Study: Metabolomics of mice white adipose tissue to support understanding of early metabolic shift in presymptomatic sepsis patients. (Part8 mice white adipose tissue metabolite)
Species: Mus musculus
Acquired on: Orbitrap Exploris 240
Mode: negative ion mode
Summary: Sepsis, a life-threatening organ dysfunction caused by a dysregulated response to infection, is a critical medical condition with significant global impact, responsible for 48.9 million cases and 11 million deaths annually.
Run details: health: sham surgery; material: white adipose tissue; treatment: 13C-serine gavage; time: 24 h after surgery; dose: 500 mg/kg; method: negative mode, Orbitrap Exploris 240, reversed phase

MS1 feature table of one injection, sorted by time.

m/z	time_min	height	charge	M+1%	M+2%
188.888	11.44	4.8e4	-	-	-
172.894	11.44	4.2e4	-	-	-
186.934	11.44	4.2e4	-	-	-
610.810	11.46	5.3e4	-	-	-
102.934	11.47	7.7e4	-	-	-
474.781	11.50	4.4e4	-	-	-
308.864	11.51	4.1e4	-	-	-
305.870	11.54	4.2e4	-	-	-
219.951	11.56	1.2e5	-	-	-
414.851	11.56	4.6e4	-	-	-
131.944	11.56	4.1e4	-	-	-
538.801	11.57	4.4e4	-	-	-
102.933	11.58	8.6e4	-	-	-
244.884	11.58	4.0e4	-	-	-
156.895	11.58	3.9e4	-	-	-
176.949	11.59	3.9e4	-	-	-
83.931	11.61	5.1e4	-	-	-
127.942	11.61	4.9e4	-	-	-
104.929	11.61	4.7e4	-	-	-
201.867	11.61	4.6e4	-	-	-
259.872	11.61	4.0e4	-	-	-
276.896	11.61	4.0e4	-	-	-
219.950	11.63	9.4e4	-	-	-
102.934	11.64	7.3e4	-	-	-
339.233	11.65	4.6e4	-	-	-
191.932	11.66	5.1e4	-	-	-
793.691	11.66	4.7e4	-	-	-
308.864	11.68	4.9e4	-	-	-
266.896	11.68	4.0e4	-	-	-
550.800	11.69	4.5e4	-	-	-
576.863	11.70	4.5e4	-	-	-
302.874	11.70	4.4e4	-	-	-
680.058	11.75	1.1e5	1	57	33
670.029	11.76	7.2e4	-	-	-
223.901	11.77	1.5e5	-	-	-
312.837	11.77	5.0e4	-	-	-
171.947	11.77	4.2e4	-	-	-
284.878	11.77	4.1e4	-	-	-
496.790	11.78	4.8e4	-	-	-
624.707	11.78	4.7e4	-	-	-
219.951	11.79	1.3e5	-	-	-
318.798	11.79	4.4e4	-	-	-
173.876	11.79	3.9e4	-	-	-
468.817	11.80	4.5e4	-	-	-
201.867	11.80	4.1e4	-	-	-
320.834	11.80	4.0e4	-	-	-
619.767	11.81	5.6e4	-	-	-
157.863	11.83	4.0e4	-	-	-
346.863	11.84	4.0e4	-	-	-
357.922	11.85	4.4e4	-	-	-
464.803	11.85	4.2e4	-	-	-
170.833	11.85	3.9e4	-	-	-
212.921	11.86	5.1e4	-	-	-
266.896	11.86	4.8e4	-	-	-
231.871	11.86	4.1e4	-	-	-
462.878	11.87	7.0e4	-	-	-
216.870	11.87	4.0e4	-	-	-
219.951	11.89	1.0e5	-	-	-
102.933	11.89	7.9e4	-	-	-
250.884	11.91	4.0e4	-	-	-
403.849	11.93	4.2e4	-	-	-
141.936	11.93	4.1e4	-	-	-
200.859	11.95	1.2e5	-	-	-
426.829	11.95	4.7e4	-	-	-
174.952	11.95	4.4e4	-	-	-
274.960	11.95	4.1e4	-	-	-
123.902	11.96	2.7e5	-	-	-
219.951	11.96	1.0e5	-	-	-
102.934	11.96	8.5e4	-	-	-
511.828	11.96	7.4e4	-	-	-
342.854	11.96	5.0e4	-	-	-
263.866	11.96	4.7e4	-	-	-
557.814	12.00	4.1e4	-	-	-
356.130	12.04	4.3e4	-	-	-
544.818	12.07	4.7e4	-	-	-
790.696	12.07	4.1e4	-	-	-
201.867	12.10	4.9e4	-	-	-
285.853	12.10	4.7e4	-	-	-
171.947	12.10	4.5e4	-	-	-
225.799	12.10	4.3e4	-	-	-
223.901	12.11	1.5e5	-	-	-
312.836	12.11	4.8e4	-	-	-
124.891	12.11	4.5e4	-	-	-
184.890	12.12	5.3e4	-	-	-
451.808	12.12	4.0e4	-	-	-
102.934	12.13	8.1e4	-	-	-
204.018	12.13	5.3e4	-	-	-
238.858	12.14	4.2e4	-	-	-
219.950	12.19	1.1e5	-	-	-
223.951	12.19	4.8e4	-	-	-
606.039	12.19	4.7e4	-	-	-
187.889	12.19	4.4e4	-	-	-
541.824	12.19	4.0e4	-	-	-
544.818	12.20	4.1e4	-	-	-
156.895	12.21	4.3e4	-	-	-
515.823	12.23	4.7e4	-	-	-
288.936	12.23	4.4e4	-	-	-
246.908	12.25	4.7e4	-	-	-
294.880	12.25	4.6e4	-	-	-
165.844	12.26	4.8e4	-	-	-
224.909	12.29	4.9e4	-	-	-
325.907	12.29	4.0e4	-	-	-
102.934	12.30	6.9e4	-	-	-
263.866	12.30	4.7e4	-	-	-
166.994	12.30	4.5e4	-	-	-
344.864	12.32	4.3e4	-	-	-
219.951	12.33	1.1e5	-	-	-
231.871	12.35	4.8e4	-	-	-
573.789	12.37	5.3e4	-	-	-
462.878	12.40	8.4e4	-	-	-
464.164	12.42	1.2e5	-	-	-
474.193	12.42	1.0e5	-	-	-
454.135	12.42	6.0e4	-	-	-
102.934	12.43	6.6e4	-	-	-
456.132	12.43	4.3e4	-	-	-
507.876	12.44	4.8e4	-	-	-
219.951	12.46	1.2e5	-	-	-
407.879	12.46	3.9e4	-	-	-
393.894	12.47	5.4e4	-	-	-
357.922	12.47	4.4e4	-	-	-
679.705	12.47	4.2e4	-	-	-
209.919	12.50	4.4e4	-	-	-
102.934	12.52	8.1e4	-	-	-
690.749	12.53	4.1e4	-	-	-
654.806	12.54	4.5e4	-	-	-
616.768	12.56	4.3e4	-	-	-
309.857	12.57	4.2e4	-	-	-
319.890	12.57	4.1e4	-	-	-
390.873	12.58	5.0e4	-	-	-
257.920	12.58	4.5e4	-	-	-
158.939	12.58	4.3e4	-	-	-
181.907	12.58	4.3e4	-	-	-
223.901	12.59	1.3e5	-	-	-
312.836	12.59	6.8e4	-	-	-
124.891	12.59	4.0e4	-	-	-
219.951	12.60	1.1e5	-	-	-
200.859	12.60	1.0e5	-	-	-
132.923	12.60	4.8e4	-	-	-
669.749	12.63	4.4e4	-	-	-
522.776	12.63	4.1e4	-	-	-
468.816	12.63	4.0e4	-	-	-
489.826	12.66	5.2e4	-	-	-
159.887	12.66	3.9e4	-	-	-
365.884	12.67	4.4e4	-	-	-
790.695	12.68	4.2e4	-	-	-
793.691	12.68	4.0e4	-	-	-
223.901	12.71	1.3e5	-	-	-
147.939	12.71	4.3e4	-	-	-
515.823	12.71	4.2e4	-	-	-
463.890	12.71	4.0e4	-	-	-
219.950	12.72	9.7e4	-	-	-
175.961	12.72	5.6e4	-	-	-
155.897	12.73	4.4e4	-	-	-
102.934	12.76	8.8e4	-	-	-
200.859	12.77	1.1e5	-	-	-
83.931	12.77	5.2e4	-	-	-
312.836	12.77	4.3e4	-	-	-
182.902	12.77	3.9e4	-	-	-
184.890	12.79	4.2e4	-	-	-
166.994	12.81	4.3e4	-	-	-
126.874	12.83	4.8e4	-	-	-
175.961	12.85	5.4e4	-	-	-
318.798	12.85	5.0e4	-	-	-
624.707	12.85	4.5e4	-	-	-
147.942	12.85	4.1e4	-	-	-
573.789	12.86	5.7e4	-	-	-
251.915	12.86	4.5e4	-	-	-
793.690	12.86	4.1e4	-	-	-
216.871	12.86	4.0e4	-	-	-
458.862	12.87	5.1e4	-	-	-
538.801	12.87	3.9e4	-	-	-
219.951	12.88	9.7e4	-	-	-
102.934	12.88	7.1e4	-	-	-
462.878	12.90	6.5e4	-	-	-
297.925	12.91	4.5e4	-	-	-
223.901	12.93	1.2e5	-	-	-
200.859	12.93	1.1e5	-	-	-
544.818	12.93	4.3e4	-	-	-
225.799	12.93	3.9e4	-	-	-
372.900	12.94	4.4e4	-	-	-
312.836	12.94	4.2e4	-	-	-
102.934	12.96	6.8e4	-	-	-
219.951	12.98	9.9e4	-	-	-
89.941	12.98	4.0e4	-	-	-
175.961	12.99	6.3e4	-	-	-
620.123	13.00	4.2e4	-	-	-
756.025	13.01	7.3e4	-	-	-
445.239	13.01	4.4e4	-	-	-
503.156	13.01	4.0e4	-	-	-
474.193	13.02	1.6e5	-	-	-
477.141	13.02	1.4e5	1	22	32
766.054	13.02	1.1e5	1	46	-
536.166	13.02	8.4e4	-	-	-
429.267	13.02	7.6e4	-	-	-
487.170	13.02	7.5e4	-	-	-
526.137	13.02	5.2e4	-	-	-
532.151	13.02	4.9e4	-	-	-
517.242	13.02	4.7e4	-	-	-
458.129	13.02	4.6e4	-	-	-
474.781	13.02	4.6e4	-	-	-
758.024	13.02	4.2e4	-	-	-
546.194	13.03	4.4e4	-	-	-
87.925	13.05	4.8e4	-	-	-
437.814	13.06	4.1e4	-	-	-
147.947	13.08	5.7e4	-	-	-
170.833	13.09	5.1e4	-	-	-
330.899	13.09	3.9e4	-	-	-
219.951	13.10	1.1e5	-	-	-
235.827	13.10	5.2e4	-	-	-
201.867	13.10	4.8e4	-	-	-
142.929	13.10	4.2e4	-	-	-
164.836	13.12	4.5e4	-	-	-
450.843	13.15	3.9e4	-	-	-
462.878	13.16	6.7e4	-	-	-
251.938	13.17	4.6e4	-	-	-
437.814	13.17	4.0e4	-	-	-
102.933	13.21	6.8e4	-	-	-
464.803	13.21	4.3e4	-	-	-
518.831	13.22	4.9e4	-	-	-
176.949	13.22	4.1e4	-	-	-
617.768	13.22	4.0e4	-	-	-
100.953	13.22	4.0e4	-	-	-
102.934	13.24	7.8e4	-	-	-
223.951	13.24	4.2e4	-	-	-
141.936	13.25	4.2e4	-	-	-
790.696	13.25	4.0e4	-	-	-
293.179	13.25	3.9e4	-	-	-
312.836	13.26	6.4e4	-	-	-
598.854	13.26	4.3e4	-	-	-
259.872	13.26	4.1e4	-	-	-
165.844	13.27	4.9e4	-	-	-
171.947	13.27	4.3e4	-	-	-
219.951	13.28	1.2e5	-	-	-
172.894	13.31	4.6e4	-	-	-
522.776	13.32	5.0e4	-	-	-
238.859	13.34	4.1e4	-	-	-
184.890	13.34	4.0e4	-	-	-
474.193	13.35	5.0e4	-	-	-
468.816	13.36	4.3e4	-	-	-
673.742	13.37	4.6e4	-	-	-
535.807	13.38	4.4e4	-	-	-
616.768	13.38	4.1e4	-	-	-
102.934	13.40	8.1e4	-	-	-
357.922	13.40	4.3e4	-	-	-
219.951	13.44	1.3e5	-	-	-
212.921	13.44	6.0e4	-	-	-
346.863	13.44	5.7e4	-	-	-
201.867	13.44	5.0e4	-	-	-
793.690	13.44	4.8e4	-	-	-
171.947	13.44	4.7e4	-	-	-
228.897	13.44	4.4e4	-	-	-
306.924	13.44	4.1e4	-	-	-
124.891	13.45	4.0e4	-	-	-
248.922	13.46	3.9e4	-	-	-
102.934	13.47	8.8e4	-	-	-
624.755	13.47	5.1e4	-	-	-
101.981	13.47	4.0e4	-	-	-
223.901	13.48	1.3e5	-	-	-
330.899	13.48	4.0e4	-	-	-
257.920	13.49	4.5e4	-	-	-
414.851	13.49	4.3e4	-	-	-
343.893	13.49	4.2e4	-	-	-
672.780	13.49	4.2e4	-	-	-
104.929	13.54	4.5e4	-	-	-
231.871	13.56	4.5e4	-	-	-
544.819	13.57	4.8e4	-	-	-
102.933	13.58	7.6e4	-	-	-
184.890	13.58	4.0e4	-	-	-
522.776	13.58	3.9e4	-	-	-
325.907	13.58	3.9e4	-	-	-
288.936	13.59	4.5e4	-	-	-
654.805	13.60	4.3e4	-	-	-
488.778	13.60	4.1e4	-	-	-
218.952	13.62	4.8e4	-	-	-
199.887	13.63	5.0e4	-	-	-
624.707	13.65	4.2e4	-	-	-
136.872	13.65	3.9e4	-	-	-
507.876	13.66	4.4e4	-	-	-
263.866	13.67	4.9e4	-	-	-
474.781	13.67	4.5e4	-	-	-
182.902	13.67	4.4e4	-	-	-
517.779	13.67	3.9e4	-	-	-
250.884	13.67	3.9e4	-	-	-
155.897	13.68	4.1e4	-	-	-
619.767	13.69	6.1e4	-	-	-
156.895	13.71	4.0e4	-	-	-
384.935	13.72	4.4e4	-	-	-
365.884	13.72	4.0e4	-	-	-
219.951	13.75	1.1e5	-	-	-
654.806	13.75	4.3e4	-	-	-
306.859	13.75	3.9e4	-	-	-
259.872	13.77	4.7e4	-	-	-
312.837	13.78	6.1e4	-	-	-
235.827	13.78	5.5e4	-	-	-
274.960	13.78	4.2e4	-	-	-
284.878	13.78	3.9e4	-	-	-
176.949	13.80	4.1e4	-	-	-
464.164	13.80	4.0e4	-	-	-
102.934	13.81	8.7e4	-	-	-
462.877	13.81	6.6e4	-	-	-
357.922	13.81	4.3e4	-	-	-
224.909	13.83	5.5e4	-	-	-
519.778	13.84	5.0e4	-	-	-
219.951	13.85	1.0e5	-	-	-
87.925	13.87	4.9e4	-	-	-
690.751	13.88	4.3e4	-	-	-
131.944	13.89	4.0e4	-	-	-
118.993	13.90	4.6e4	-	-	-
372.901	13.90	4.5e4	-	-	-
330.899	13.90	4.0e4	-	-	-
617.768	13.91	3.9e4	-	-	-
191.932	13.92	5.3e4	-	-	-
225.798	13.94	5.3e4	-	-	-
199.851	13.94	4.9e4	-	-	-
218.952	13.94	4.3e4	-	-	-
175.962	13.95	5.8e4	-	-	-
274.960	13.96	4.4e4	-	-	-
384.874	13.96	4.2e4	-	-	-
223.901	13.97	1.3e5	-	-	-
102.934	13.99	7.9e4	-	-	-
223.951	13.99	4.6e4	-	-	-
464.803	13.99	4.2e4	-	-	-
550.799	13.99	4.0e4	-	-	-
257.920	14.01	3.9e4	-	-	-
102.934	14.02	7.3e4	-	-	-
285.853	14.03	4.3e4	-	-	-
480.811	14.05	4.9e4	-	-	-
468.816	14.05	4.3e4	-	-	-
219.951	14.06	1.2e5	-	-	-
141.936	14.06	3.9e4	-	-	-
231.871	14.09	4.4e4	-	-	-
222.841	14.11	5.9e4	-	-	-
201.867	14.11	5.6e4	-	-	-
284.878	14.11	4.0e4	-	-	-
178.961	14.11	3.9e4	-	-	-
305.870	14.12	4.5e4	-	-	-
517.779	14.12	4.3e4	-	-	-
321.872	14.12	4.1e4	-	-	-
250.884	14.14	3.9e4	-	-	-
462.878	14.15	6.9e4	-	-	-
219.951	14.17	1.3e5	-	-	-
289.895	14.19	4.9e4	-	-	-
178.904	14.20	4.1e4	-	-	-
522.776	14.23	4.4e4	-	-	-
147.939	14.23	4.3e4	-	-	-
294.880	14.23	4.2e4	-	-	-
209.919	14.24	4.1e4	-	-	-
288.936	14.25	4.0e4	-	-	-
171.947	14.26	4.8e4	-	-	-
748.724	14.27	5.6e4	-	-	-
357.922	14.28	4.4e4	-	-	-
101.981	14.28	4.1e4	-	-	-
318.798	14.30	4.6e4	-	-	-
672.780	14.31	4.4e4	-	-	-
206.855	14.31	4.0e4	-	-	-
178.904	14.34	4.4e4	-	-	-
462.877	14.36	6.0e4	-	-	-
191.932	14.36	4.4e4	-	-	-
468.816	14.36	4.1e4	-	-	-
452.181	14.38	5.2e4	-	-	-
212.921	14.39	5.1e4	-	-	-
463.890	14.39	4.0e4	-	-	-
445.239	14.40	6.2e4	-	-	-
118.993	14.40	4.8e4	-	-	-
454.135	14.41	1.6e5	1	28	-
219.951	14.41	1.1e5	-	-	-
444.106	14.41	8.4e4	-	-	-
487.170	14.41	7.4e4	-	-	-
446.103	14.41	5.6e4	-	-	-
461.216	14.41	5.1e4	-	-	-
414.851	14.41	4.4e4	-	-	-
156.895	14.41	4.2e4	-	-	-
384.874	14.41	4.2e4	-	-	-
403.849	14.41	4.1e4	-	-	-
633.166	14.42	7.0e4	-	-	-
565.096	14.42	4.0e4	-	-	-
383.190	14.43	1.2e5	1	35	-
466.160	14.43	7.0e4	-	-	-
473.191	14.43	6.3e4	-	-	-
503.156	14.43	5.7e4	-	-	-
184.890	14.43	4.6e4	-	-	-
192.890	14.43	3.9e4	-	-	-
464.164	14.45	2.5e5	-	-	-
425.170	14.45	2.1e5	1	31	-
460.213	14.45	1.8e5	-	-	-
450.184	14.45	1.4e5	1	28	-
402.164	14.45	1.4e5	-	-	-
223.901	14.45	1.3e5	-	-	-
470.198	14.45	8.9e4	1	46	-
440.155	14.45	8.5e4	-	-	-
175.962	14.45	5.2e4	-	-	-
114.949	14.45	4.8e4	-	-	-
259.872	14.45	4.6e4	-	-	-
136.892	14.45	4.5e4	-	-	-
223.951	14.45	4.5e4	-	-	-
201.867	14.45	4.3e4	-	-	-
404.161	14.45	3.9e4	-	-	-
456.132	14.46	1.0e5	-	-	-
475.195	14.46	8.1e4	-	-	-
712.458	14.46	5.9e4	-	-	-
